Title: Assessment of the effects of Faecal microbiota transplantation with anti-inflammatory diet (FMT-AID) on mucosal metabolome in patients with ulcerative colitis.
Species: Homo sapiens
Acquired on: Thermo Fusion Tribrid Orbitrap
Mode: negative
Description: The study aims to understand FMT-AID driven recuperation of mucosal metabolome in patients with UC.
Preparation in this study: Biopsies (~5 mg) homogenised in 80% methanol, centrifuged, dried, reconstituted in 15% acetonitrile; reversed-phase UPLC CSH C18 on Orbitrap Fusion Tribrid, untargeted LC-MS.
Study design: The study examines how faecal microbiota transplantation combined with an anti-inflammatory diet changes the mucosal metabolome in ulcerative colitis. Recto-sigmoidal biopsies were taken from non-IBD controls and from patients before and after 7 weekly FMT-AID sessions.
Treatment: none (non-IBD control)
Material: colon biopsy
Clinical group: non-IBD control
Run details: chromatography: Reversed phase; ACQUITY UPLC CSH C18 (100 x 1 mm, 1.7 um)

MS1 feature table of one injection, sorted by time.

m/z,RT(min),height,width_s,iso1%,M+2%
170.0458,2.35,1.3e4,476,-,-
158.0142,2.35,9.5e3,55,-,-
248.9096,2.35,7.5e3,16,-,-
101.0050,2.35,6.3e3,16,-,-
90.9081,2.35,5.5e3,21,-,-
372.1050,2.38,1.1e5,14,18,-
276.0177,2.38,1.8e4,28,-,-
153.0192,2.38,7.6e3,32,-,-
199.9813,2.38,6.9e3,21,-,-
185.9626,2.41,2.5e4,37,-,-
289.0570,2.41,1.5e4,21,-,-
175.0419,2.41,1.2e4,30,-,-
147.0469,2.41,1.1e4,27,-,-
368.9920,2.41,1.1e4,43,-,-
222.9894,2.41,1.1e4,18,-,-
401.0392,2.41,1.0e4,25,-,-
360.1526,2.41,9.9e3,18,-,-
486.0843,2.41,9.4e3,53,-,-
456.0841,2.41,7.5e3,11,-,-
245.9673,2.41,7.1e3,9,-,-
232.9981,2.44,8.9e4,21,9,-
180.0666,2.44,8.7e4,28,-,-
418.0973,2.44,5.4e4,62,-,-
333.0518,2.44,3.0e4,16,-,-
316.0415,2.44,3.0e4,18,-,-
202.9652,2.44,2.8e4,18,-,-
197.0316,2.44,2.5e4,39,-,-
383.1226,2.44,2.2e4,12,-,-
310.0247,2.44,2.2e4,27,-,-
215.0733,2.44,2.1e4,12,-,-
297.9451,2.44,1.9e4,21,-,-
243.0691,2.44,1.7e4,32,-,-
219.0092,2.44,1.1e4,14,-,-
349.0890,2.44,1.1e4,18,-,-
480.0674,2.44,1.0e4,62,-,-
105.0441,2.44,1.0e4,21,-,-
523.0530,2.44,9.4e3,9,-,-
470.0588,2.44,9.3e3,55,-,-
229.0694,2.44,9.1e3,7,-,-
103.0515,2.44,8.6e3,20,-,-
